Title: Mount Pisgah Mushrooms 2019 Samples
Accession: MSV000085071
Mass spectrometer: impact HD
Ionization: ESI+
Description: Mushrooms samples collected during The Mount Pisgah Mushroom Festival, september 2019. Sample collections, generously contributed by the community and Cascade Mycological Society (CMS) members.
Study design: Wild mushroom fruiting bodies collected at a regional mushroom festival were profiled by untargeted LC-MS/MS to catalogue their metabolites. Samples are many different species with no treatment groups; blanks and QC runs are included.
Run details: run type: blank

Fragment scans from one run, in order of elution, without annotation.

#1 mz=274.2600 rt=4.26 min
#  m/z  I(rel)
1  274.2601  100
2  256.2492  21
3  212.2204  8
4  106.0585  19
5  105.0425  6
6  102.0641  7
7  95.0546  5
8  84.9287  6

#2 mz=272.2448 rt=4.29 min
#  m/z  I(rel)
1  272.2471  16
2  255.2355  15
3  254.2325  100
4  100.0487  12
5  86.0297  9

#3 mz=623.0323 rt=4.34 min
#  m/z  I(rel)
1  623.0325  100
2  558.0146  27
3  541.0063  8
4  540.0045  78
5  477.9845  32
6  475.9897  17
7  457.9781  4
8  455.9828  16
9  415.9669  13
10  413.9705  10
11  395.9586  4
12  393.9637  14
13  353.9457  4
14  351.9485  7
15  349.9546  4
16  331.9413  11
17  289.9286  5
18  269.9254  5

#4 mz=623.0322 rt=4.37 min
#  m/z  I(rel)
1  623.0314  100
2  559.0203  4
3  558.0148  29
4  541.0060  10
5  540.0031  82
6  478.9908  4
7  477.9853  35
8  475.9899  19
9  457.9782  7
10  455.9813  17
11  415.9649  12
12  413.9689  13
13  395.9579  4
14  393.9635  20
15  391.9671  4
16  351.9503  8
17  331.9438  11
18  289.9319  6
19  125.9655  4

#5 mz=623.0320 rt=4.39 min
#  m/z  I(rel)
1  623.0312  100
2  559.0204  4
3  558.0139  27
4  541.0038  12
5  540.0032  80
6  478.9790  5
7  477.9846  31
8  475.9885  18
9  457.9803  4
10  455.9815  18
11  415.9670  10
12  413.9695  9
13  393.9633  18
14  353.9460  6
15  351.9519  7
16  331.9432  9
17  289.9314  7
18  269.9214  4

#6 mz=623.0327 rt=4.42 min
#  m/z  I(rel)
1  623.0320  100
2  558.0148  31
3  541.0079  10
4  540.0045  83
5  477.9838  35
6  475.9900  17
7  457.9770  7
8  455.9816  15
9  415.9658  12
10  413.9711  12
11  393.9624  19
12  373.9567  5
13  353.9444  4
14  351.9543  5
15  331.9423  8
16  289.9323  4
17  269.9223  5

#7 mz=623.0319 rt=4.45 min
#  m/z  I(rel)
1  623.0321  100
2  558.0146  23
3  541.0039  6
4  540.0038  74
5  477.9846  29
6  475.9907  15
7  457.9786  4
8  455.9818  13
9  415.9634  9
10  413.9701  9
11  393.9627  13
12  353.9488  4
13  351.9509  5
14  331.9435  7
15  289.9313  4

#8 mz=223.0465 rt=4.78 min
#  m/z  I(rel)
1  214.9676  5
2  210.9928  9
3  209.9939  13
4  208.9934  100
5  208.0130  10
6  207.0143  89
7  196.9556  4
8  192.9784  4
9  191.9836  12
10  190.9812  73
11  169.0110  7

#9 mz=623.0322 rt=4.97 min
#  m/z  I(rel)
1  623.0322  100
2  558.0149  31
3  541.0071  12
4  540.0040  91
5  477.9839  36
6  475.9895  20
7  455.9843  20
8  415.9648  13
9  413.9701  10
10  393.9613  22
11  373.9540  4
12  351.9509  9
13  331.9413  11
14  291.9284  5
15  289.9303  8

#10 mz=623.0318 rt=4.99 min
#  m/z  I(rel)
1  623.0317  100
2  558.0138  28
3  541.0074  9
4  540.0042  80
5  478.9778  6
6  477.9850  38
7  475.9905  19
8  457.9814  6
9  455.9793  16
10  415.9665  14
11  413.9693  13
12  395.9627  4
13  393.9620  19
14  351.9478  6
15  331.9417  10
16  291.9255  5
17  290.9148  4
18  289.9296  5
19  269.9228  4
20  125.9659  4

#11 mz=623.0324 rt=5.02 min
#  m/z  I(rel)
1  623.0311  100
2  558.0148  27
3  541.0095  10
4  540.0038  86
5  478.9829  5
6  477.9858  35
7  475.9901  17
8  457.9807  5
9  455.9812  15
10  415.9652  13
11  413.9722  13
12  395.9592  4
13  393.9638  17
14  373.9527  4
15  353.9477  4
16  351.9513  9
17  331.9429  11
18  290.9166  4
19  289.9276  5
20  125.9660  4

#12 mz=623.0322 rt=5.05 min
#  m/z  I(rel)
1  623.0319  100
2  558.0143  27
3  541.0058  9
4  540.0045  77
5  478.9826  4
6  477.9862  30
7  475.9912  19
8  457.9801  6
9  455.9838  13
10  415.9633  9
11  413.9701  8
12  395.9560  4
13  393.9644  17
14  353.9443  4
15  351.9497  7
16  333.9388  4
17  331.9444  9
18  290.9160  4
19  289.9286  4
20  269.9244  5

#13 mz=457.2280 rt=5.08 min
#  m/z  I(rel)
1  457.2261  100
2  440.2205  6
3  439.2166  20
4  377.2582  15
5  359.2475  5
6  338.2688  16
7  337.2644  50
8  194.9829  28
9  176.9696  7
10  121.0765  5
11  120.9411  18
12  109.0740  10

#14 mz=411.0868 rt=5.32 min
#  m/z  I(rel)
1  411.0859  100
2  302.0401  2
3  283.0438  4
4  227.0204  5
5  225.0262  7

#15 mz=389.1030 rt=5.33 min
#  m/z  I(rel)
1  300.0493  8
2  299.0502  34
3  283.0205  6
4  282.0383  5
5  281.0377  17
6  227.0210  9
7  226.0269  18
8  225.0262  100
9  224.0481  8
10  223.0468  42
11  208.0157  6
12  207.0137  31
13  167.0332  9
14  149.0213  12

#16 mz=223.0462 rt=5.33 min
#  m/z  I(rel)
1  210.9947  9
2  209.9956  12
3  208.9943  100
4  208.0148  7
5  207.0139  85
6  196.9601  11
7  190.9804  51
8  178.9408  9
9  132.9400  7
10  73.0150  8

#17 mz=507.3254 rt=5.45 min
#  m/z  I(rel)
1  507.3260  100
2  421.2148  5
3  283.2535  6
4  121.0022  5

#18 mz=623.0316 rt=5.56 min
#  m/z  I(rel)
1  623.0317  100
2  558.0146  30
3  541.0052  8
4  540.0028  95
5  478.9902  4
6  477.9846  33
7  475.9889  20
8  457.9806  6
9  455.9823  21
10  415.9661  14
11  413.9697  14
12  393.9638  20
13  373.9530  5
14  351.9491  9
15  349.9537  4
16  333.9383  5
17  331.9437  12
18  291.9236  5
19  290.9128  5
20  289.9310  6

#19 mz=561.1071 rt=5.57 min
#  m/z  I(rel)
1  561.1085  100
2  559.5189  40
3  345.2189  13

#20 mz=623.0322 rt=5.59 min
#  m/z  I(rel)
1  623.0321  100
2  559.0172  5
3  558.0153  31
4  541.0063  9
5  540.0037  90
6  477.9850  30
7  475.9910  20
8  457.9807  5
9  455.9822  18
10  415.9655  16
11  414.9666  4
12  413.9696  12
13  395.9611  5
14  393.9646  17
15  373.9592  4
16  351.9474  9
17  331.9445  9
18  329.9469  4
19  292.9095  5
20  291.9269  4
21  290.9191  4
22  289.9309  7

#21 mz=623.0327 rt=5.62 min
#  m/z  I(rel)
1  623.0310  100
2  558.0150  26
3  541.0086  7
4  540.0052  84
5  477.9847  35
6  475.9892  21
7  457.9763  5
8  455.9823  16
9  415.9678  13
10  413.9700  13
11  393.9627  20
12  373.9559  5
13  353.9478  5
14  351.9508  9
15  331.9431  10
16  291.9269  5
17  289.9305  7
18  269.9211  4

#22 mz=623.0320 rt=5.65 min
#  m/z  I(rel)
1  623.0310  94
2  602.0181  4
3  558.0154  31
4  541.0028  9
5  540.0020  100
6  478.9839  5
7  477.9853  40
8  475.9897  23
9  457.9810  10
10  455.9826  20
11  415.9667  14
12  413.9719  12
13  393.9654  18
14  353.9472  4
15  351.9533  5
16  333.9381  5
17  331.9431  10
18  329.9481  4
19  290.9156  4
20  289.9317  8

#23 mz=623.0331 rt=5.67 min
#  m/z  I(rel)
1  623.0322  100
2  559.0161  5
3  558.0155  28
4  541.0057  7
5  540.0040  90
6  477.9860  31
7  475.9883  19
8  457.9796  6
9  455.9831  18
10  415.9644  14
11  413.9699  13
12  395.9565  4
13  393.9647  24
14  391.9701  5
15  373.9549  4
16  354.9262  4
17  353.9462  5
18  351.9515  7
19  331.9436  12
20  291.9277  5
21  289.9295  4
22  287.9341  4

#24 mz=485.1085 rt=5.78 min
#  m/z  I(rel)
1  485.1094  100
2  300.0456  2
3  299.0528  2
4  281.0396  2
5  268.9780  2
6  226.0261  2
7  223.0459  2
8  176.0466  3

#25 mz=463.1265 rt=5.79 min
#  m/z  I(rel)
1  356.0620  5
2  355.0603  13
3  301.0482  13
4  300.0507  27
5  299.0500  100
6  297.0689  6
7  285.9972  5
8  284.9973  17
9  283.0274  8
10  282.0392  14
11  281.0375  41
12  267.9862  4
13  266.9857  7
14  227.0251  8
15  226.0272  19
16  225.0259  78
17  224.0480  14
18  223.0464  61
19  208.0150  7
20  207.0143  31
21  149.0220  6

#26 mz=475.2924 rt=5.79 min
#  m/z  I(rel)
1  473.3435  16
2  365.1603  6
3  364.1651  27
4  363.1635  95
5  308.1073  16
6  307.0985  100
7  299.0464  25
8  285.0000  5
9  281.0374  22
10  253.0420  7
11  252.0355  19
12  251.0321  95
13  225.0262  27
14  223.0446  24
15  207.0150  10
16  184.9594  8
17  149.0186  7

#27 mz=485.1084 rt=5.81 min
#  m/z  I(rel)
1  485.1082  100
2  483.2708  1
3  358.0608  1
4  357.0559  1
5  301.0511  2
6  299.0505  1
7  285.9959  1
8  283.0342  1
9  282.0401  1
10  281.0367  1
11  228.2130  1
12  227.0221  2
13  226.0269  1
14  225.0442  3
15  224.0506  1
16  223.0466  2
17  209.0070  1

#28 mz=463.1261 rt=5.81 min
#  m/z  I(rel)
1  356.0600  4
2  355.0609  9
3  301.0465  18
4  300.0503  39
5  299.0497  100
6  297.0702  6
7  284.9974  16
8  283.0227  10
9  282.0387  16
10  281.0379  40
11  266.9853  10
12  227.0229  11
13  226.0268  21
14  225.0264  97
15  224.0472  20
16  223.0472  76
17  208.0141  5
18  207.0137  25
19  167.0341  8
20  149.0215  12

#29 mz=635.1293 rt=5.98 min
#  m/z  I(rel)
1  635.1274  100
2  633.4540  16
3  353.2618  6
4  300.0494  4
5  196.8443  6

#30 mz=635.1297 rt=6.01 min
#  m/z  I(rel)
1  635.1310  100
2  633.4573  50
3  633.3669  5
4  633.1512  7
5  495.3964  5
6  357.0493  4
7  285.0020  4
8  132.9643  4
9  104.0825  4

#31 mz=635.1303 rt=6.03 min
#  m/z  I(rel)
1  635.1282  100
2  633.4575  11
3  617.4351  2
4  617.1166  2
5  495.4070  4
6  356.0643  3
7  305.2309  2
8  301.0504  3
9  300.0460  2
10  228.9989  2
11  156.0853  2

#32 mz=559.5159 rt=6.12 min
#  m/z  I(rel)
1  559.5150  100
2  557.4467  6
3  378.3234  5
4  323.1618  7
5  145.0862  5

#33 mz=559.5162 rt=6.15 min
#  m/z  I(rel)
1  559.5192  100
2  184.8674  5

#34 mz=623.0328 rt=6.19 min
#  m/z  I(rel)
1  623.0307  100
2  558.0140  33
3  541.0049  9
4  540.0044  92
5  477.9853  36
6  475.9884  21
7  457.9783  6
8  455.9853  21
9  415.9693  13
10  413.9705  15
11  395.9603  4
12  393.9644  20
13  352.9318  4
14  351.9506  10
15  331.9433  12
16  329.9452  5
17  291.9255  4
18  290.9173  4
19  289.9312  7
20  287.9354  5
21  269.9237  5
22  125.9661  4

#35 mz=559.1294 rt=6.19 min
#  m/z  I(rel)
1  559.1297  100
2  557.4070  1
3  359.0605  1
4  357.0606  5
5  356.0580  2
6  355.0583  2
7  302.0476  1
8  301.0471  2
9  286.9913  1
10  285.9961  1
11  284.9990  1
12  268.9832  1
13  266.9843  1
14  229.0291  1
15  228.0309  1
16  227.0260  2
17  226.0219  1
18  225.0419  2
19  224.0480  1
20  223.0484  3
21  207.0113  1
22  73.0174  1

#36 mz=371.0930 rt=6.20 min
#  m/z  I(rel)
1  356.0578  8
2  355.0622  11
3  303.0126  8
4  301.0512  7
5  299.0490  49
6  286.9921  8
7  285.9970  24
8  284.9973  100
9  283.0153  12
10  281.0376  12
11  270.9635  6
12  269.9637  5
13  268.9666  20
14  267.9836  8
15  266.9862  64
16  207.0152  5
17  167.0353  7
18  149.0011  5
19  91.0293  5
20  73.0153  25

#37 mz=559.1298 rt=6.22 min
#  m/z  I(rel)
1  559.1287  100
2  497.3891  1
3  373.0915  1
4  358.0604  3
5  357.0585  6
6  356.0610  2
7  355.0594  3
8  301.0468  5
9  300.0518  2
10  299.0515  3
11  286.9945  3
12  285.9955  1
13  284.9962  2
14  283.0379  2
15  281.0366  1
16  268.9802  1
17  227.0236  2
18  226.0259  1
19  225.0452  4
20  224.0480  3
21  223.0462  5
22  73.0151  2

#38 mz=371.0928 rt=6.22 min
#  m/z  I(rel)
1  355.0598  10
2  303.0091  9
3  300.0495  11
4  299.0496  38
5  286.9942  17
6  285.9969  19
7  284.9966  100
8  283.0196  11
9  281.0379  14
10  269.9655  11
11  268.9666  22
12  267.9867  11
13  266.9849  57
14  225.0242  5
15  167.0332  8
16  149.0221  7
17  91.0277  7
18  73.0149  32

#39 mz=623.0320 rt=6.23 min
#  m/z  I(rel)
1  623.0312  100
2  558.0158  26
3  541.0073  10
4  540.0041  88
5  478.9802  5
6  477.9848  31
7  475.9884  14
8  457.9779  4
9  455.9820  14
10  415.9666  9
11  413.9682  12
12  393.9631  17
13  353.9428  4
14  351.9521  8
15  331.9438  10
16  289.9295  5

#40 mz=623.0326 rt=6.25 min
#  m/z  I(rel)
1  623.0321  100
2  558.0137  25
3  541.0065  11
4  540.0031  74
5  478.9872  4
6  477.9844  32
7  475.9881  17
8  457.9771  6
9  455.9825  11
10  415.9665  13
11  413.9689  9
12  393.9630  17
13  351.9515  6
14  333.9409  4
15  331.9418  8
16  329.9468  4
17  289.9290  5

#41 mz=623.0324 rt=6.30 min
#  m/z  I(rel)
1  623.0317  100
2  558.0157  35
3  541.0081  8
4  540.0029  97
5  478.9807  5
6  477.9855  30
7  475.9910  16
8  457.9817  5
9  455.9853  17
10  415.9671  14
11  413.9703  14
12  393.9636  24
13  373.9563  5
14  351.9502  9
15  331.9430  7
16  292.9139  4
17  287.9341  5
18  269.9239  4

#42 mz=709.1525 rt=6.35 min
#  m/z  I(rel)
1  709.1496  100
2  707.5876  3
3  707.1714  3
4  706.5684  3
5  613.4885  4
6  607.3815  3
7  599.5109  7
8  551.3285  4
9  495.2665  5
10  437.1837  3
11  95.0566  3

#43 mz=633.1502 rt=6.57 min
#  m/z  I(rel)
1  633.1509  100
2  430.0858  1
3  372.0946  1
4  371.0894  1
5  361.0190  1
6  359.0261  1
7  358.0618  2
8  357.0590  4
9  356.0611  2
10  355.0636  2
11  301.0483  1
12  300.0537  1
13  299.0505  1
14  286.9952  1
15  284.9955  2
16  283.0388  1
17  266.9891  1
18  225.0452  1
19  225.0297  1
20  224.0485  1
21  223.0477  2
22  167.0321  1

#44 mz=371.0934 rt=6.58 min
#  m/z  I(rel)
1  355.0593  7
2  301.0539  4
3  300.0499  7
4  299.0503  52
5  286.9919  14
6  285.9970  28
7  284.9969  100
8  283.0119  7
9  281.0373  13
10  269.9642  8
11  268.9657  31
12  267.9869  14
13  266.9850  46
14  250.9543  6
15  167.0360  13
16  151.0037  5
17  149.0215  11
18  132.9875  6
19  92.0269  5
20  73.0142  22

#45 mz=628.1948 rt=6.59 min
#  m/z  I(rel)
1  429.0832  9
2  372.0937  7
3  371.0918  19
4  360.0203  7
5  359.0196  21
6  357.0592  19
7  356.0614  35
8  355.0606  100
9  341.0102  8
10  301.0482  6
11  300.0533  8
12  299.0495  40
13  297.0702  6
14  285.9975  8
15  284.9964  35
16  281.0384  13
17  266.9857  10
18  225.0259  24
19  224.0472  11
20  223.0467  55
21  167.0348  7
22  73.0141  5

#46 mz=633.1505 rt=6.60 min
#  m/z  I(rel)
1  633.1501  100
2  373.0946  1
3  371.0929  1
4  361.0146  1
5  359.0246  1
6  358.0600  2
7  357.0580  4
8  356.0594  3
9  355.0621  3
10  343.0074  1
11  301.0457  3
12  300.0518  1
13  299.0492  1
14  286.9935  1
15  285.9980  1
16  284.9955  2
17  283.0381  1
18  268.9817  1
19  225.0413  2
20  224.0462  1
21  223.0450  2
22  73.0155  1

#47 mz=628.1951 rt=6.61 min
#  m/z  I(rel)
1  625.2984  11
2  429.0865  11
3  373.0697  12
4  360.0176  9
5  359.0128  13
6  357.0579  25
7  356.0604  28
8  355.0610  100
9  341.0109  11
10  300.0533  14
11  299.0474  36
12  297.0659  10
13  287.0037  8
14  284.9972  42
15  282.0434  7
16  281.0424  10
17  266.9823  15
18  225.0266  23
19  224.0497  9
20  223.0470  60
21  207.0170  11
22  73.0163  12

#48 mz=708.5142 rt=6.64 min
#  m/z  I(rel)
1  706.5250  7
2  705.5129  17
3  705.4705  7
4  665.4620  5
5  664.4598  36
6  663.4550  67
7  611.4837  9
8  609.4015  9
9  608.3942  21
10  607.3901  100
11  553.3279  8
12  552.3366  17
13  551.3257  80
14  496.2660  19
15  495.2611  70
16  440.2017  5
17  439.1998  6
18  313.2660  6
19  177.1084  5

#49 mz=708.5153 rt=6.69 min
#  m/z  I(rel)
1  706.5060  7
2  705.5047  5
3  665.4619  15
4  664.4629  33
5  663.4539  60
6  612.5040  7
7  611.5152  8
8  609.3982  13
9  608.3955  54
10  607.3928  82
11  553.3436  7
12  552.3274  27
13  551.3286  100
14  496.2680  12
15  495.2636  79
16  439.1975  9
17  323.1337  5
18  164.9055  5

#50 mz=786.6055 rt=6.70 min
#  m/z  I(rel)
1  786.6005  8
2  784.1705  16
3  783.1706  14
4  603.5306  7
5  185.0572  9
6  184.0537  100

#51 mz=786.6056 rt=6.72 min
#  m/z  I(rel)
1  786.6036  5
2  784.1701  19
3  783.1719  14
4  603.5353  6
5  185.0565  6
6  184.0535  100

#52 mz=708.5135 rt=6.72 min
#  m/z  I(rel)
1  708.5050  5
2  706.5943  5
3  705.5215  11
4  665.4680  6
5  664.4536  37
6  663.4534  66
7  613.4806  5
8  612.4958  6
9  611.5085  13
10  609.3903  7
11  608.3974  38
12  607.3893  83
13  589.5126  6
14  553.3269  6
15  552.3277  39
16  551.3263  100
17  496.2702  17
18  495.2664  69
19  439.1994  9
20  184.8697  5

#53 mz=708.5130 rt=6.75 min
#  m/z  I(rel)
1  706.5803  7
2  706.5068  6
3  705.4936  6
4  665.4620  10
5  664.4565  28
6  663.4526  85
7  613.4932  6
8  611.4984  14
9  609.3989  6
10  608.3909  38
11  607.3907  93
12  553.3434  7
13  552.3399  35
14  551.3279  100
15  497.2680  6
16  496.2644  21
17  495.2625  95
18  475.3955  5
19  439.2065  7
20  287.1042  6
21  175.0355  6

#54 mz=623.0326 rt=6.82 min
#  m/z  I(rel)
1  623.0322  100
2  558.0143  30
3  541.0081  11
4  540.0042  84
5  477.9849  33
6  475.9883  20
7  457.9811  5
8  455.9829  15
9  415.9636  10
10  413.9689  11
11  393.9649  18
12  353.9456  4
13  351.9526  7
14  331.9435  8
15  289.9290  6

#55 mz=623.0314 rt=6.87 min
#  m/z  I(rel)
1  623.0310  100
2  558.0144  22
3  541.0046  7
4  540.0025  79
5  477.9838  31
6  475.9867  18
7  457.9753  5
8  455.9805  15
9  415.9623  9
10  413.9698  10
11  393.9611  21
12  353.9464  5
13  351.9474  5
14  333.9396  4
15  331.9429  9
16  291.9250  5
17  290.9152  4
18  269.9227  4

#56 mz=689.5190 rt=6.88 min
#  m/z  I(rel)
1  689.5187  100
2  687.5502  1
3  687.4449  3
4  686.4378  9
5  589.5090  3
6  357.0563  1
7  355.0591  1
8  340.1340  1
9  327.2812  1
10  67.0210  1

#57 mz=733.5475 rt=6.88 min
#  m/z  I(rel)
1  733.5471  100
2  731.4702  9
3  731.3677  5
4  730.5175  5
5  620.4720  6
6  619.4839  10
7  598.5120  5
8  597.4875  11
9  592.5374  5
10  591.5267  19
11  590.5314  10
12  589.5229  21
13  575.4949  12
14  369.1814  6
15  342.7584  6

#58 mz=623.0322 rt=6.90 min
#  m/z  I(rel)
1  623.0319  100
2  558.0170  32
3  541.0060  11
4  540.0041  81
5  478.9788  5
6  477.9826  33
7  475.9904  18
8  457.9805  5
9  455.9822  18
10  415.9638  10
11  413.9724  13
12  393.9646  20
13  353.9490  5
14  351.9489  7
15  331.9455  9
16  289.9316  8
17  287.9359  5
18  269.9220  4
19  125.9662  5

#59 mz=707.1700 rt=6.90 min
#  m/z  I(rel)
1  707.1697  100
2  705.4885  2
3  664.4547  2
4  663.4523  7
5  608.3949  2
6  607.3887  5
7  589.5129  1
8  552.3306  2
9  551.3266  7
10  496.2645  2
11  495.2589  6
12  361.0167  1
13  359.0255  1
14  357.0608  4
15  356.0627  2
16  355.0561  2
17  351.2426  1
18  300.0447  1
19  299.0494  2
20  297.0672  1
21  284.9958  1
22  223.0471  2

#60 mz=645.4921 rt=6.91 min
#  m/z  I(rel)
1  645.4895  100
2  643.4636  6
3  295.1340  5
4  176.0098  4
